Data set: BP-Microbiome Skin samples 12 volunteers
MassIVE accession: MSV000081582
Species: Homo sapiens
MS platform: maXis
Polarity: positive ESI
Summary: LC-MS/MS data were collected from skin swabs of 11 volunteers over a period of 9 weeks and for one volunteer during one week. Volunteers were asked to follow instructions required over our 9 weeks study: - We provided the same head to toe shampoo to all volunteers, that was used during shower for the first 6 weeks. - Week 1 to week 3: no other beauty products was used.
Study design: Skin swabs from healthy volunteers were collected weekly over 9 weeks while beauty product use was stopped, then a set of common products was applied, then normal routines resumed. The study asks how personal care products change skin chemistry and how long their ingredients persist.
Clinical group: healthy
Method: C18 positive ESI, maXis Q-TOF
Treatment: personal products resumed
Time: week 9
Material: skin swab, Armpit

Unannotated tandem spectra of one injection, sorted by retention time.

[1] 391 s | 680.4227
{"mzs": [600.468, 133.087, 601.473, 583.443, 584.435, 213.225, 602.483, 619.308, 177.116, 415.275, 113.130, 513.408, 265.101, 603.501, 169.199, 288.935, 168.182, 495.372, 301.268, 492.262, 89.055, 540.415],
 "intensities": [1000, 405, 297, 194, 192, 168, 157, 157, 156, 96, 93, 93, 92, 92, 89, 88, 85, 85, 83, 83, 79, 78]}

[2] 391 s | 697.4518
{"mzs": [600.468, 601.468, 133.087, 583.442, 177.113, 605.419, 415.251, 602.471, 169.197, 158.969, 221.137, 694.361, 178.113, 257.267, 301.276, 327.204, 302.276, 682.407, 213.226, 606.428, 134.093, 514.359],
 "intensities": [1000, 263, 202, 196, 151, 135, 122, 104, 77, 74, 69, 63, 59, 57, 55, 55, 54, 53, 52, 52, 51, 51]}

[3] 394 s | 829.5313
{"mzs": [732.545, 733.544, 133.086, 213.227, 715.519, 737.503, 177.114, 221.137, 639.096, 227.126, 398.241, 547.007, 600.386, 682.303, 258.246, 265.176, 113.130, 707.386, 733.640, 485.288, 362.115, 663.139],
 "intensities": [1000, 522, 444, 174, 172, 156, 128, 120, 106, 104, 104, 102, 102, 102, 100, 100, 98, 98, 98, 96, 94, 94]}

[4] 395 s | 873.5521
{"mzs": [776.573, 777.579, 265.173, 133.089, 760.533, 170.204, 378.161, 781.519, 345.296, 716.707, 839.439, 527.791, 611.096, 751.367, 407.225, 739.984, 471.850, 591.351, 786.284, 414.195, 283.169, 372.166],
 "intensities": [1000, 606, 287, 257, 254, 244, 192, 186, 182, 176, 176, 173, 166, 166, 153, 153, 150, 150, 150, 143, 140, 140]}

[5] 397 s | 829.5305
{"mzs": [732.546, 733.561, 650.859, 265.127, 133.095, 179.131, 308.914, 457.226, 178.113, 289.229, 732.668, 778.516, 297.245, 470.172, 747.748, 538.223, 526.892, 301.276, 353.268, 475.810, 520.146, 340.866],
 "intensities": [1000, 528, 340, 310, 279, 264, 264, 264, 259, 254, 254, 254, 249, 249, 249, 234, 228, 223, 213, 213, 213, 208]}

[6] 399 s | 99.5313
{"mzs": [97.027, 79.016, 88.020, 98.005],
 "intensities": [1000, 564, 468, 444]}

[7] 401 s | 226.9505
{"mzs": [90.976, 195.122, 158.965, 170.962, 129.092, 183.093, 123.081, 181.025, 167.950],
 "intensities": [1000, 625, 554, 518, 500, 473, 402, 375, 322]}

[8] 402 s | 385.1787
{"mzs": [385.179, 360.225, 325.202, 383.185, 272.979, 142.938, 279.006, 158.075, 329.150, 234.961, 368.215, 264.988, 126.975, 383.226, 363.205, 374.879, 349.274, 324.321, 235.742, 368.910, 222.942, 367.258],
 "intensities": [1000, 185, 179, 176, 170, 165, 165, 153, 148, 145, 131, 128, 116, 114, 105, 105, 102, 88, 82, 82, 74, 74]}

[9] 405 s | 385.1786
{"mzs": [383.185, 385.181, 107.073, 197.004, 324.332, 367.262, 199.964, 383.258, 188.032, 240.228, 285.186, 232.806, 345.244, 365.193],
 "intensities": [1000, 864, 378, 332, 285, 276, 266, 257, 248, 234, 224, 135, 131, 126]}

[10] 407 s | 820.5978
{"mzs": [820.594, 262.937, 803.569, 133.087, 155.985, 499.114, 457.224, 363.163, 348.937, 305.997, 385.199, 758.019, 383.356, 625.152, 161.124, 302.163, 357.233, 384.183, 737.348, 540.249, 660.066, 342.829],
 "intensities": [1000, 358, 345, 336, 292, 280, 271, 240, 218, 201, 201, 201, 197, 197, 192, 192, 192, 183, 183, 179, 179, 175]}

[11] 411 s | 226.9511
{"mzs": [90.978, 191.182, 184.105, 158.964, 151.150, 134.063, 105.032, 148.958, 153.052],
 "intensities": [1000, 450, 427, 397, 382, 351, 344, 321, 160]}

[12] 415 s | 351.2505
{"mzs": [351.246, 233.076, 262.016, 216.925, 227.072, 292.157, 271.254, 316.157, 337.217, 90.982, 349.181, 290.027],
 "intensities": [1000, 309, 282, 243, 215, 193, 188, 171, 155, 133, 110, 33]}
